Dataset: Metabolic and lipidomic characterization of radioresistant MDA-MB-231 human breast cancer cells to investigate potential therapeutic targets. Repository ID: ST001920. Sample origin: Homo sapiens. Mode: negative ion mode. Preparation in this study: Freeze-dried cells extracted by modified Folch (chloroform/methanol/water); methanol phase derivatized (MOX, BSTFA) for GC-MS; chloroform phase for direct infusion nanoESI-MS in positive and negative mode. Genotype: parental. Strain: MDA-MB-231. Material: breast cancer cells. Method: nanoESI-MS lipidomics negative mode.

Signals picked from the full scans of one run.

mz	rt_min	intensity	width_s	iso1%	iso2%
565.8	0.01	7.0e3	2	-	-
559.3	0.03	6.9e3	1	-	-
747.6	0.03	7.1e3	3	-	-
788.6	0.03	9.8e3	1	-	-
539.1	0.04	7.1e3	6	52	-
788.2	0.04	1.1e4	4	-	-
885.5	0.05	8.8e3	2	-	-
563.7	0.06	9.0e3	1	-	-
885.6	0.06	1.1e4	4	-	-
609.1	0.06	7.7e3	4	-	-
584.0	0.06	7.1e3	2	-	-
536.7	0.07	9.4e3	1	-	-
887.8	0.07	6.4e3	1	-	-
787.8	0.07	6.4e3	2	-	-
560.7	0.07	7.8e3	5	-	-
785.8	0.08	1.2e4	4	-	-
561.6	0.08	6.9e3	4	-	-
535.9	0.08	6.8e3	3	-	-
584.4	0.08	1.3e4	1	-	-
587.2	0.08	7.8e3	2	-	-
560.8	0.08	7.5e3	1	-	-
747.6	0.08	7.1e3	4	-	-
564.5	0.08	1.1e4	3	-	-
586.6	0.09	7.3e3	2	-	-
564.3	0.09	1.2e4	4	-	-
788.4	0.09	1.0e4	2	-	-
536.2	0.09	9.2e3	10	-	-
785.4	0.09	8.0e3	3	-	-
566.3	0.09	7.8e3	2	-	-
509.1	0.09	7.0e3	12	-	-
535.9	0.10	8.2e3	3	-	-
536.8	0.10	1.4e4	1	31	-
564.3	0.10	1.2e4	1	-	-
747.6	0.10	7.5e3	3	-	-
760.6	0.10	7.8e3	2	-	-
584.3	0.10	1.1e4	7	-	-
887.6	0.10	6.9e3	1	68	-
568.2	0.11	7.3e3	4	-	-
561.3	0.11	7.6e3	1	-	-
788.9	0.11	7.0e3	1	-	-
563.9	0.11	1.2e4	6	-	-
885.6	0.11	1.1e4	10	-	-
759.9	0.11	7.9e3	4	-	-
559.3	0.11	6.6e3	6	-	-
788.4	0.11	1.1e4	8	-	-
562.2	0.12	9.0e3	6	-	-
608.9	0.12	7.1e3	9	-	-
563.0	0.12	2.2e4	10	-	-
887.6	0.12	6.9e3	2	-	-
788.4	0.13	1.0e4	4	-	-
566.3	0.13	7.8e3	2	50	-
563.2	0.13	2.0e4	1	-	-
587.0	0.14	1.0e4	3	-	-
608.7	0.14	6.4e3	2	-	-
583.9	0.14	6.9e3	3	-	-
585.3	0.14	1.3e4	1	-	-
760.2	0.14	1.1e4	9	-	-
566.0	0.14	8.8e3	18	-	-
560.9	0.14	8.6e3	11	-	-
887.6	0.14	7.7e3	4	53	-
565.3	0.15	1.1e4	2	-	-
887.7	0.15	6.9e3	1	59	-
537.1	0.15	1.7e4	21	-	-
594.2	0.15	1.0e4	2	-	-
584.9	0.15	1.5e4	9	51	-
586.2	0.15	9.6e3	4	-	-
558.6	0.15	7.0e3	2	-	-
509.3	0.15	6.4e3	1	-	-
759.7	0.15	6.3e3	4	-	-
807.5	0.16	6.5e3	6	71	-
563.3	0.16	1.7e4	2	-	-
562.2	0.16	1.1e4	9	-	-
535.5	0.16	1.1e4	2	-	-
586.9	0.16	9.2e3	6	-	-
788.6	0.17	1.0e4	2	-	-
565.1	0.17	1.3e4	6	-	-
536.7	0.17	1.3e4	1	-	-
564.3	0.17	1.2e4	4	-	-
747.6	0.17	7.9e3	4	-	-
787.1	0.17	7.0e3	6	-	-
537.3	0.17	1.5e4	2	-	-
785.4	0.17	7.9e3	1	-	-
609.1	0.18	6.9e3	6	-	-
594.2	0.18	1.1e4	4	-	-
787.2	0.18	7.3e3	9	-	-
610.4	0.18	7.2e3	17	-	-
785.6	0.18	7.1e3	2	-	-
608.6	0.19	6.9e3	6	-	-
535.2	0.19	1.3e4	9	-	-
564.1	0.19	1.3e4	3	-	-
536.3	0.19	8.4e3	8	-	-
535.1	0.20	1.2e4	3	-	-
587.0	0.20	9.2e3	6	-	-
835.6	0.20	7.0e3	6	-	-
887.6	0.20	8.0e3	6	-	-
747.6	0.21	7.6e3	5	-	-
536.4	0.21	6.6e3	1	-	-
788.6	0.21	9.3e3	2	-	-
582.7	0.21	6.7e3	14	-	-
863.6	0.21	6.9e3	6	-	-
760.4	0.22	7.6e3	3	-	-
536.6	0.22	1.2e4	3	-	-
565.0	0.22	1.3e4	8	-	-
566.2	0.23	8.0e3	2	-	-
561.5	0.23	6.8e3	1	-	-
564.0	0.23	1.2e4	6	-	-
534.5	0.23	6.3e3	4	-	-
788.3	0.24	1.1e4	1	56	-
562.4	0.24	7.9e3	1	-	-
537.3	0.24	1.5e4	1	-	-
786.1	0.24	1.3e4	21	-	-
789.1	0.24	7.1e3	4	-	-
564.4	0.24	1.1e4	1	-	-
760.1	0.25	7.8e3	9	-	-
785.3	0.25	7.2e3	5	-	-
585.0	0.25	1.5e4	9	-	-
584.2	0.25	9.8e3	5	-	-
558.9	0.25	8.1e3	8	-	-
537.2	0.25	1.6e4	3	-	-
535.1	0.25	1.1e4	3	-	-
594.2	0.25	1.1e4	7	57	-
788.3	0.25	1.1e4	8	-	-
564.6	0.25	9.6e3	1	-	-
586.9	0.26	1.0e4	11	-	-
760.5	0.26	8.6e3	4	-	-
566.2	0.26	8.1e3	2	-	-
509.1	0.26	7.2e3	7	-	-
609.1	0.26	7.6e3	9	-	-
561.7	0.26	6.4e3	6	-	-
563.4	0.27	1.9e4	1	-	-
563.0	0.27	2.1e4	9	-	-
747.6	0.27	6.6e3	2	-	-
887.6	0.27	6.5e3	2	-	-
787.1	0.27	7.2e3	6	-	-
584.4	0.28	9.9e3	3	-	-
562.0	0.28	9.2e3	8	-	-
559.0	0.28	8.4e3	1	-	-
582.6	0.28	6.6e3	13	-	-
561.7	0.28	9.3e3	7	-	-
535.2	0.28	1.3e4	2	-	-
787.2	0.29	7.0e3	1	-	-
885.6	0.29	1.1e4	6	-	-
564.4	0.29	1.2e4	2	-	-
747.6	0.30	7.4e3	4	-	-
563.2	0.30	2.0e4	2	-	-
535.0	0.30	1.2e4	1	-	-
885.6	0.30	9.9e3	2	48	-
559.0	0.30	7.7e3	7	-	-
586.7	0.30	1.0e4	21	-	-
536.5	0.30	7.0e3	1	-	-
564.9	0.31	1.4e4	8	-	-
536.0	0.31	7.9e3	3	-	-
534.6	0.31	7.5e3	1	-	-
609.3	0.31	6.5e3	4	-	-
887.6	0.31	7.0e3	3	54	-
564.1	0.31	1.3e4	4	-	-
788.4	0.31	1.2e4	10	42	-
586.4	0.31	8.0e3	5	-	-
760.4	0.31	7.9e3	6	76	-
608.3	0.31	7.3e3	15	-	-
535.1	0.32	1.2e4	3	-	-
586.0	0.32	8.8e3	11	-	-
564.4	0.32	1.1e4	1	-	-
566.3	0.33	6.9e3	2	-	-
887.6	0.33	7.6e3	2	-	-
610.8	0.33	6.4e3	9	-	-
561.3	0.34	7.5e3	1	-	-
509.1	0.34	7.7e3	8	-	-
536.4	0.34	7.4e3	1	-	-
560.5	0.34	7.0e3	2	-	-
584.8	0.35	1.4e4	5	-	-
885.6	0.35	9.9e3	4	45	-
587.8	0.35	6.4e3	9	-	-
608.7	0.35	6.9e3	20	-	-
887.6	0.35	6.8e3	1	-	-
562.6	0.36	1.4e4	2	-	-
760.2	0.36	1.0e4	14	-	-
536.1	0.36	7.6e3	5	-	-
563.8	0.36	9.5e3	3	-	-
564.1	0.36	1.3e4	6	-	-
539.1	0.37	7.3e3	8	-	-
747.6	0.37	7.2e3	5	64	-
608.7	0.37	8.2e3	5	-	-
785.5	0.37	7.9e3	1	-	-
760.0	0.37	7.6e3	4	-	-
863.7	0.37	6.7e3	3	-	-
593.7	0.37	6.4e3	1	-	-
565.0	0.37	1.3e4	7	-	-
586.6	0.37	7.9e3	1	-	-
558.7	0.37	6.6e3	2	-	-
863.6	0.37	6.3e3	2	-	-
586.1	0.38	8.1e3	4	-	-
535.8	0.38	6.6e3	1	-	-
566.1	0.38	8.8e3	12	-	-
561.2	0.38	8.6e3	3	-	-
565.8	0.38	6.4e3	2	-	-
584.2	0.39	1.1e4	10	-	-
887.6	0.39	8.6e3	5	51	-
787.3	0.39	7.7e3	23	-	-
582.9	0.39	7.4e3	7	-	-
